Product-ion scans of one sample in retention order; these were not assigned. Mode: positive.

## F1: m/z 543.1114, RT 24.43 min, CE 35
526.2380;89 / 525.2190;95 / 414.0621;408 / 413.1137;847 / 339.1133;20 / 338.0922;480 /
337.0327;999 / 319.9702;23 / 319.1363;44 / 310.1224;39 / 309.0443;105 / 234.1568;26 /
233.0269;55

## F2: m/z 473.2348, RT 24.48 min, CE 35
463.1907;58 / 457.3442;125 / 455.0372;384 / 427.2225;81 / 409.1513;33 / 397.2162;34 /
340.7370;101 / 294.9275;383 / 281.1810;29 / 264.9995;999 / 259.7158;45 / 252.9578;29 /
240.8447;32 / 208.9883;48 / 180.9569;29 / 179.0872;36 / 175.0362;97 / 133.0285;100

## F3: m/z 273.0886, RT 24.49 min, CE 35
140.9527;999

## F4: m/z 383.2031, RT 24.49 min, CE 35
365.1168;136 / 339.4043;22 / 307.1743;24 / 302.2091;32 / 253.0669;499 / 235.0786;93 /
221.0718;59 / 203.0568;38 / 133.0426;999

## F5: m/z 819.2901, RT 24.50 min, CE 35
801.3864;608 / 800.7682;659 / 639.1815;216 / 615.0818;235 / 553.0157;159 / 538.9830;177 /
520.9103;350 / 502.7037;195 / 486.8447;270 / 457.1679;552 / 450.8976;336 / 437.0026;430 /
365.1262;999 / 361.2808;160 / 347.1263;489 / 333.1017;533 / 287.2506;170 / 285.2463;163

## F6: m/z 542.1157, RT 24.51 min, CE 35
524.2778;180 / 523.3339;25 / 478.2596;28 / 413.1281;249 / 412.0911;952 / 411.0410;56 /
394.0414;24 / 337.0704;659 / 336.0580;999 / 335.3181;92 / 318.9918;40 / 318.0209;42 /
309.1990;85 / 308.0696;119 / 233.1436;64 / 231.9633;44

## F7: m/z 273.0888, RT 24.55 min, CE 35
140.9551;999

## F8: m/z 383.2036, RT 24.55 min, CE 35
375.1380;27 / 367.3423;24 / 365.2228;85 / 337.1666;28 / 306.9970;25 / 279.0293;21 /
253.1006;233 / 235.1440;54 / 221.1781;21 / 203.0180;49 / 132.9891;999

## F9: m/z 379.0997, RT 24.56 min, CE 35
370.3229;173 / 369.2798;246 / 361.0865;739 / 360.0158;210 / 343.0782;86 / 335.1950;89 /
333.0178;138 / 323.1557;78 / 319.0859;161 / 289.1882;92 / 247.1571;105 / 245.2057;85 /
231.1262;206 / 217.2704;124 / 182.0950;110 / 181.1039;999 / 180.0552;95 / 131.0451;116

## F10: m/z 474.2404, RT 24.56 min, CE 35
464.9870;122 / 456.3647;249 / 455.4480;245 / 408.6835;93 / 407.0012;163 / 393.0609;126 /
386.1039;124 / 342.0603;136 / 341.0018;156 / 322.6824;191 / 311.9386;148 / 295.9719;159 /
294.9042;330 / 266.1391;303 / 265.0842;999 / 228.2110;107 / 175.2135;239 / 133.9323;108

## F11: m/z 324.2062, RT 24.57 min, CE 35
268.1237;999 / 212.0763;32

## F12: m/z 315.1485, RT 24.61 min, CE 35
297.2227;55 / 253.1743;44 / 227.0773;999 / 177.1361;22

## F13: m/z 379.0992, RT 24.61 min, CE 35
370.2523;295 / 361.1994;956 / 360.2772;280 / 343.1339;253 / 335.1520;216 / 333.1625;465 /
319.0898;142 / 315.0744;141 / 305.3565;145 / 302.3325;108 / 264.7323;108 / 247.1703;384 /
244.9937;242 / 231.0909;126 / 217.1158;191 / 181.0066;999 / 149.1423;141 / 130.9694;144

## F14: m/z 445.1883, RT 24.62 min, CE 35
357.1726;999 / 356.2700;154 / 297.2298;48 / 209.1785;61 / 151.0577;30

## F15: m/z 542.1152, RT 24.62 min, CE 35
524.3315;181 / 523.3668;47 / 413.1818;277 / 412.1347;877 / 411.2584;76 / 394.0657;24 /
337.0949;661 / 336.0111;999 / 319.1245;48 / 318.0641;31 / 309.2031;96 / 308.1535;125 /
233.0330;48 / 232.0742;54

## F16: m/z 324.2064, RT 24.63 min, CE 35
268.1853;999 / 212.0760;32

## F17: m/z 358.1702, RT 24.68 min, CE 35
340.6858;756 / 339.6866;180 / 313.0588;91 / 312.3791;33 / 294.8111;999 / 258.9789;202 /
210.0977;53 / 209.0769;230 / 195.1172;113 / 178.9388;28 / 178.0867;31 / 177.0812;97 /
162.9934;30 / 162.1758;30 / 161.1321;108 / 151.0334;759 / 133.0226;62 / 114.9724;70

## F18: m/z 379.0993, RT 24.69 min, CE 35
370.3649;122 / 369.3606;415 / 361.1041;999 / 360.0864;238 / 335.0986;273 / 334.0558;74 /
333.2932;344 / 324.6629;128 / 305.1725;73 / 289.1390;145 / 265.0476;175 / 263.0991;90 /
247.1621;117 / 245.1682;115 / 231.0823;119 / 217.2206;131 / 181.0076;369 / 148.9667;109

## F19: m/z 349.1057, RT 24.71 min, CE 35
331.0291;999 / 257.0509;69 / 239.0346;31 / 227.1155;236 / 208.8680;87 / 191.0847;25 /
186.9657;49 / 181.0847;162 / 141.0678;31 / 123.0628;77

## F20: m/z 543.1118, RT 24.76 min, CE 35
525.2076;124 / 413.1062;678 / 412.2930;163 / 337.0569;999 / 336.2070;136 / 319.1413;43 /
309.0865;104 / 233.1413;65

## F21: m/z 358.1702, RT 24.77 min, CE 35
340.7128;665 / 340.0317;147 / 339.2354;84 / 313.0048;66 / 294.8715;999 / 276.7699;26 /
258.9147;256 / 258.2847;99 / 241.1888;45 / 226.0755;29 / 209.1264;79 / 196.0233;33 /
178.8804;29 / 177.1091;22 / 163.0201;24 / 161.1511;42 / 151.0927;487 / 114.9040;58

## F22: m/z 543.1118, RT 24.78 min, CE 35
526.2533;103 / 525.2302;97 / 414.0754;427 / 413.0947;830 / 339.0684;41 / 338.0455;560 /
337.0131;999 / 320.1630;28 / 319.1512;42 / 310.1160;54 / 309.0906;93 / 233.9900;24 /
233.0431;75

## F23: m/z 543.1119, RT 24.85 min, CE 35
525.2365;117 / 413.1265;679 / 412.2852;139 / 395.2170;21 / 337.0609;999 / 336.2453;137 /
319.1271;53 / 309.0604;144 / 233.1086;71

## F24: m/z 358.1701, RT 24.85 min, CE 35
340.7062;518 / 340.0998;42 / 294.9237;999 / 294.2732;179 / 258.8236;329 / 258.0822;65 /
208.9258;134 / 178.9650;29 / 162.9749;23 / 151.1411;88 / 150.0508;21 / 115.0093;70

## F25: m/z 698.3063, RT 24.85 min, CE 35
680.6641;444 / 679.7675;999 / 674.8429;233 / 662.7061;198 / 652.4014;265 / 599.7365;317 /
565.2634;371 / 563.3729;243 / 549.0582;653 / 543.3652;601 / 523.2690;297 / 501.1641;189 /
489.8146;703 / 464.0504;197 / 448.0046;222 / 437.7165;165 / 322.2100;572 / 286.0956;321

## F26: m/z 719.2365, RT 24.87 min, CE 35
701.3025;599 / 605.5511;223 / 589.2960;380 / 543.2475;235 / 541.1309;267 / 519.8671;491 /
480.4234;219 / 454.4507;283 / 423.2932;170 / 421.3785;348 / 408.9866;371 / 395.2296;173 /
349.0075;999 / 331.0295;511

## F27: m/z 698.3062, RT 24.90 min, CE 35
681.0703;999 / 680.3163;656 / 679.5900;446 / 467.1980;224 / 443.3491;403

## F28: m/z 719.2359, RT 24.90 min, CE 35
701.3596;999 / 654.1581;464 / 598.9919;440 / 586.3196;213 / 562.6591;215 / 557.3727;213 /
554.7443;349 / 530.4750;147 / 525.5654;222 / 523.1266;278 / 513.0161;137 / 505.2792;419 /
466.9879;152 / 456.3583;159 / 423.2436;158 / 395.3265;446 / 378.8711;230 / 228.8332;355

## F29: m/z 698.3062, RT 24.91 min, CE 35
686.3403;150 / 675.7947;98 / 666.7604;455 / 601.3020;336 / 551.6238;241 / 542.9164;380 /
537.1028;698 / 529.3650;999 / 528.4745;316 / 370.4331;232 / 365.1969;460 / 363.1968;233 /
273.3212;161 / 235.7377;181 / 222.1412;109

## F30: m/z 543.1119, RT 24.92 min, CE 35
525.2289;103 / 413.0865;721 / 412.2296;109 / 395.2188;24 / 337.0403;999 / 336.2789;124 /
319.1068;57 / 309.1848;116 / 233.0753;65

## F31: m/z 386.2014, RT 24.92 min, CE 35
377.1656;409 / 368.2898;258 / 366.1850;364 / 361.7411;175 / 354.9604;219 / 348.3197;201 /
342.1347;153 / 313.3286;124 / 294.8079;871 / 276.9345;108 / 266.2277;161 / 265.1697;366 /
258.7208;458 / 252.8388;130 / 229.1717;112 / 216.1039;139 / 215.0346;999 / 132.8457;243

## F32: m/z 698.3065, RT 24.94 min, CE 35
680.5445;311 / 653.6318;171 / 637.3985;588 / 568.2579;313 / 391.1680;999 / 354.9559;413

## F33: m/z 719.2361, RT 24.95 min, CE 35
701.3336;266 / 692.5576;999 / 497.2930;77 / 379.2085;583 / 247.0298;178

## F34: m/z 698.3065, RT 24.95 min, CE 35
599.5054;999 / 573.5467;215 / 564.2595;202 / 537.5841;192 / 451.1332;936 / 448.8491;710

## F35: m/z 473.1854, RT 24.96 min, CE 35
455.0738;188 / 426.7839;207 / 413.8091;57 / 408.7038;64 / 396.2198;62 / 395.1547;169 /
370.0086;63 / 369.0485;470 / 368.2548;999 / 340.7671;170 / 324.9930;108 / 324.0749;104 /
294.9996;503 / 265.2085;992 / 259.2422;74 / 228.9299;90 / 175.1921;139 / 133.0105;120

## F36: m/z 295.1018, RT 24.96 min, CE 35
277.0890;878 / 271.2504;156 / 259.0729;999 / 258.2368;92 / 250.2259;71 / 249.2379;102 /
241.0593;378 / 228.1161;100 / 223.1269;67 / 205.0318;153 / 190.0024;49 / 174.9256;192 /
169.0105;127 / 145.0159;468 / 132.9770;465 / 127.0415;66 / 114.9700;747 / 97.0195;403

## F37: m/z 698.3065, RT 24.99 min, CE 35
681.6078;999 / 611.3376;755 / 591.3706;191 / 567.5079;539 / 566.1837;103 / 554.4708;298 /
553.2448;246 / 495.0574;202

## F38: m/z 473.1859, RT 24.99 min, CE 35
454.9455;135 / 427.1672;200 / 426.1842;78 / 408.8765;127 / 407.3243;95 / 406.3933;69 /
396.0049;74 / 395.0963;131 / 369.2387;188 / 368.4276;989 / 341.0142;121 / 340.2811;75 /
303.2674;93 / 295.0737;394 / 294.1038;82 / 265.2051;999 / 175.0095;62 / 133.0934;71

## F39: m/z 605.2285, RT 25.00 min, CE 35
595.6808;486 / 587.4576;412 / 586.5350;321 / 566.0260;614 / 543.2455;529 / 515.3030;574 /
507.3282;287 / 475.3069;466 / 473.2872;379 / 471.4758;246 / 434.5038;392 / 397.2813;485 /
396.3931;330 / 395.0618;258 / 361.2490;290 / 294.7251;562 / 264.9066;999 / 258.7126;398

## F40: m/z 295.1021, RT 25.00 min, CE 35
276.9792;809 / 271.2155;78 / 259.0164;999 / 249.2238;77 / 241.0571;485 / 228.2298;99 /
222.9951;88 / 217.0520;55 / 204.9856;103 / 174.9692;125 / 168.9875;88 / 162.9708;86 /
161.0454;44 / 145.0244;499 / 132.9813;441 / 126.8590;113 / 114.9295;862 / 96.9756;362

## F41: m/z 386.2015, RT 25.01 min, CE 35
380.3066;135 / 379.6728;86 / 368.3226;248 / 367.1519;208 / 366.1466;100 / 364.2611;82 /
295.0190;999 / 265.0411;88 / 258.8137;768 / 254.1177;99 / 253.2415;148 / 240.9278;141 /
215.0144;197 / 208.9349;268 / 177.9742;147 / 162.9798;83 / 133.0107;81 / 114.9083;87

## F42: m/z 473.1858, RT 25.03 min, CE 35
464.3595;87 / 455.1863;146 / 427.2863;52 / 409.1813;68 / 397.1969;48 / 395.1553;47 /
391.0700;56 / 368.7711;646 / 341.0236;113 / 340.3738;138 / 324.9478;98 / 302.2644;83 /
294.9541;360 / 265.0023;999 / 258.7814;165 / 228.9557;78 / 175.1005;42 / 133.1129;97

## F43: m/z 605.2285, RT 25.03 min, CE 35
593.4086;506 / 587.3726;279 / 530.7231;473 / 518.3629;310 / 517.2798;327 / 481.2379;199 /
474.4805;260 / 472.3338;213 / 435.1230;353 / 434.3143;620 / 397.1353;999 / 395.8954;285 /
354.2054;586 / 345.0853;368 / 331.1761;255 / 295.0469;547 / 265.0065;633 / 247.1029;260

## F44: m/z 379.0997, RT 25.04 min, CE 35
369.1563;152 / 361.4346;102 / 360.0968;134 / 333.3691;324 / 331.3498;197 / 319.1084;93 /
288.9137;84 / 288.0525;76 / 268.9629;75 / 264.7575;90 / 253.3111;71 / 247.1063;999 /
245.2131;120 / 231.0390;128 / 216.9818;72 / 189.2392;69 / 181.0237;66 / 130.8385;69

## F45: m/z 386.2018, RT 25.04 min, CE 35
379.2576;274 / 376.8782;305 / 368.1595;238 / 367.2439;397 / 342.2607;145 / 313.2508;157 /
294.9848;999 / 294.1638;221 / 277.0303;266 / 265.0844;126 / 258.9282;429 / 258.2586;213 /
255.1539;275 / 254.0739;203 / 215.0849;548 / 178.0975;194 / 131.0803;205 / 115.0725;243

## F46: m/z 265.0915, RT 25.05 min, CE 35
247.0100;514 / 228.9628;999 / 211.0092;34 / 174.9975;29 / 149.0412;60 / 145.0412;105 /
138.9390;29 / 133.0452;43 / 117.0429;23 / 114.9461;28

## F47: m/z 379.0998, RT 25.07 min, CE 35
369.2633;165 / 363.8971;40 / 361.1388;301 / 360.1192;206 / 342.9836;147 / 333.1956;228 /
330.9729;133 / 321.2923;32 / 313.1336;105 / 308.2419;51 / 303.0863;53 / 301.1313;129 /
271.1202;104 / 265.0016;56 / 253.0465;40 / 246.9534;999 / 199.1715;102 / 130.8901;68

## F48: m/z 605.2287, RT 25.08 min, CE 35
586.3745;187 / 555.2307;264 / 541.8387;265 / 538.5408;999 / 524.4489;390 / 490.0148;355 /
446.1405;367 / 442.3192;259 / 429.4182;170 / 427.2111;203 / 399.0694;142 / 395.2366;203 /
354.2279;177 / 345.3339;348 / 340.8494;292 / 325.2723;295 / 305.1488;255 / 276.8559;463

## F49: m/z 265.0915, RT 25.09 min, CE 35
246.9827;554 / 229.0499;999 / 219.0605;36 / 210.9394;29 / 192.9674;23 / 174.9355;41 /
156.9880;29 / 148.9784;59 / 144.9380;90 / 139.0484;33 / 133.0184;49 / 116.9584;24 /
114.9763;22

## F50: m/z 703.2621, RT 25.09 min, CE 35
685.4190;669 / 675.6115;111 / 666.7050;357 / 571.5921;605 / 570.4988;160 / 537.1568;426 /
532.3607;988 / 513.2123;949 / 512.4959;152 / 457.6854;168 / 439.2740;579 / 438.4615;802 /
413.2210;144 / 363.0538;999 / 353.3826;299

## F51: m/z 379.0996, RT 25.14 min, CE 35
369.8138;72 / 369.0923;593 / 361.0324;331 / 354.2776;146 / 338.0918;162 / 333.3164;286 /
332.2859;119 / 322.0406;78 / 321.0117;102 / 288.1876;77 / 265.2781;127 / 262.7699;120 /
247.1099;999 / 231.0880;189 / 227.1278;79 / 216.2508;91 / 181.1961;93 / 114.9193;145

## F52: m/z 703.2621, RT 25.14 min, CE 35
685.4022;513 / 684.5502;542 / 667.3006;262 / 659.2424;681 / 638.5336;156 / 612.5768;177 /
597.1955;174 / 570.9045;170 / 569.1035;255 / 537.3879;999 / 532.3970;693 / 494.9410;180 /
480.4710;191 / 374.2930;168 / 366.7194;145 / 363.1492;505 / 359.3537;146 / 263.7837;174

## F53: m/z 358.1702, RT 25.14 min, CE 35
315.2892;49 / 313.2215;94 / 296.9901;83 / 295.9147;999 / 294.9814;936 / 271.0868;63 /
264.1615;54 / 258.7953;253 / 258.0072;83 / 256.8250;63 / 243.1061;50 / 229.0909;53 /
227.1229;47 / 209.8940;102 / 197.1447;242 / 179.1452;57 / 150.9596;246 / 114.9650;83

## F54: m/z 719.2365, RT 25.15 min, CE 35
702.5187;388 / 701.6068;268 / 676.0677;693 / 657.1735;503 / 609.3287;451 / 589.4385;776 /
587.7408;999 / 380.3788;820 / 379.4073;543 / 327.1180;150 / 285.2817;351

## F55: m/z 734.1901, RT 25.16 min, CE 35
697.5222;38 / 643.8625;41 / 623.3505;62 / 602.3217;127 / 601.3843;231 / 527.2357;49 /
526.6205;27 / 525.9652;999 / 507.9425;57 / 496.2078;159 / 420.1605;49 / 395.2384;97 /
394.0484;839 / 377.6878;49 / 364.1285;658 / 300.0614;30 / 282.0818;31 / 276.1400;56

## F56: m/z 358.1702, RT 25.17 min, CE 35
350.2344;50 / 341.9696;372 / 341.3163;492 / 315.3354;48 / 314.3479;60 / 312.8631;54 /
295.9802;999 / 294.9140;812 / 260.0139;202 / 259.1217;248 / 258.2521;143 / 243.1228;69 /
208.7973;151 / 197.1056;139 / 195.9235;54 / 151.1592;145 / 150.0784;57 / 106.1019;50

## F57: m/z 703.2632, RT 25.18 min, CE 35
685.1998;828 / 667.2701;495 / 654.7552;244 / 627.3461;323 / 613.1341;271 / 612.3928;581 /
541.3218;436 / 537.1976;772 / 532.0568;694 / 503.6817;648 / 457.2943;754 / 452.9893;999 /
436.1360;226 / 419.3408;198 / 395.2009;822 / 363.2625;192 / 327.0555;234 / 231.1681;283

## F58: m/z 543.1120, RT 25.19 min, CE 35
526.3483;68 / 525.2157;105 / 414.1252;306 / 413.1173;873 / 339.0914;34 / 338.0575;356 /
337.0681;999 / 320.1196;24 / 319.0863;39 / 310.1490;34 / 309.1310;101 / 234.0884;23 /
233.0090;56

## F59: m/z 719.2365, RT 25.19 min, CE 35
702.4280;68 / 683.5600;999 / 653.8524;166 / 605.7069;159 / 557.5051;184 / 531.6653;225 /
527.4678;101 / 473.3641;225 / 379.0369;363 / 256.8168;144

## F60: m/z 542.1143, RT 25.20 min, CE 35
524.2016;182 / 413.1271;224 / 412.1360;999 / 411.2397;61 / 394.1214;36 / 337.0402;744 /
335.9853;901 / 319.1047;44 / 317.9651;48 / 309.1663;78 / 308.0333;92 / 233.1270;84 /
232.0854;47

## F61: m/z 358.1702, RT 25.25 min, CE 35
340.6666;595 / 339.9242;122 / 294.9619;999 / 294.3464;244 / 276.9135;24 / 258.8127;351 /
257.8134;43 / 225.9803;33 / 208.7785;143 / 178.9427;21 / 151.1263;54 / 115.0159;80

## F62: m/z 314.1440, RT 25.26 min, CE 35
296.8667;999 / 295.8919;78 / 278.8894;42 / 134.9875;181

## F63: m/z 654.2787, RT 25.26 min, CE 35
636.5439;999 / 635.3940;568 / 610.0366;347 / 607.2413;149 / 572.5082;166 / 539.2696;97 /
533.2390;144 / 522.8149;357 / 507.6149;213 / 503.5732;196 / 491.0398;89 / 478.3943;95 /
476.3984;185 / 452.3465;216 / 338.9614;104 / 306.1694;118 / 278.9169;82 / 251.1225;200

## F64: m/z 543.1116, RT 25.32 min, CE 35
525.2657;102 / 413.1934;707 / 412.3416;133 / 337.0385;999 / 336.1550;97 / 319.1097;49 /
309.0847;114 / 232.9958;66

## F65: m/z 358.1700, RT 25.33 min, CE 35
312.9630;20 / 294.9196;999 / 294.1183;108 / 225.9044;32 / 208.8718;133 / 178.8598;25 /
151.0064;142 / 133.0333;23 / 115.0198;40

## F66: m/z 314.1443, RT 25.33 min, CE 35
296.9344;999 / 296.1567;299 / 286.3370;34 / 279.1270;25 / 152.1745;25 / 134.8677;292

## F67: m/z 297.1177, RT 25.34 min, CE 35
279.2119;999 / 251.0188;21 / 243.0759;29 / 239.1260;105 / 238.1573;23 / 221.0500;208 /
211.1056;21 / 207.1758;72 / 134.9361;56 / 122.0897;21 / 120.9988;32

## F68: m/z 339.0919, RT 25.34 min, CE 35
330.3084;22 / 321.2373;999 / 311.1765;69 / 303.2348;208 / 295.2242;22 / 293.2667;30 /
288.0005;37 / 279.1566;24 / 275.3308;21 / 257.2701;30 / 249.1034;55 / 235.1828;33 /
191.1499;37 / 177.0271;77 / 162.8820;75 / 159.0137;41 / 145.0660;26 / 133.0315;27

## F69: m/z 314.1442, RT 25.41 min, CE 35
296.8040;999 / 295.9793;141 / 152.1212;61 / 134.9230;269

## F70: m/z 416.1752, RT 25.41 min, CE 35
399.1320;38 / 398.4663;93 / 356.0769;26 / 338.8109;999 / 320.8088;515 / 223.0054;27 /
163.0621;39

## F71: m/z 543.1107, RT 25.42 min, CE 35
525.1802;112 / 413.0219;735 / 337.0348;999 / 319.1027;63 / 309.0533;111 / 233.0188;68

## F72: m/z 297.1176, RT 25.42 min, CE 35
287.9999;23 / 279.2731;999 / 261.2262;31 / 253.1520;20 / 251.1930;59 / 239.2521;126 /
237.0661;20 / 225.0641;45 / 221.1072;230 / 207.0432;73 / 139.0808;26 / 134.9811;67 /
121.8690;30 / 121.0273;31

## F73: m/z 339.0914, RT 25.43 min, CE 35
324.2060;29 / 321.2390;999 / 311.1885;84 / 308.9959;30 / 303.1323;99 / 295.0413;50 /
293.2331;47 / 288.3219;42 / 275.0731;26 / 262.9923;38 / 248.9961;35 / 219.1049;41 /
216.9038;28 / 209.1510;96 / 190.9989;55 / 177.0210;89 / 159.0245;73 / 127.0437;29

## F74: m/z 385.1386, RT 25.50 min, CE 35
367.1675;999 / 349.1306;194 / 331.1923;41 / 301.1563;32 / 265.0790;671 / 247.0929;84 /
229.0822;55 / 223.1004;110 / 219.1731;58 / 215.2237;26 / 205.1218;103 / 146.9806;33

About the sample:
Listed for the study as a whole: Petroselinum crispum, blank sample
Instrument: LTQ-FT (Thermo Fisher Scientific)
This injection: organism: Petroselinum crispum; tissue: shoot; cultivar: Paramount
Project: LC-MS analysis of parsley
Accession: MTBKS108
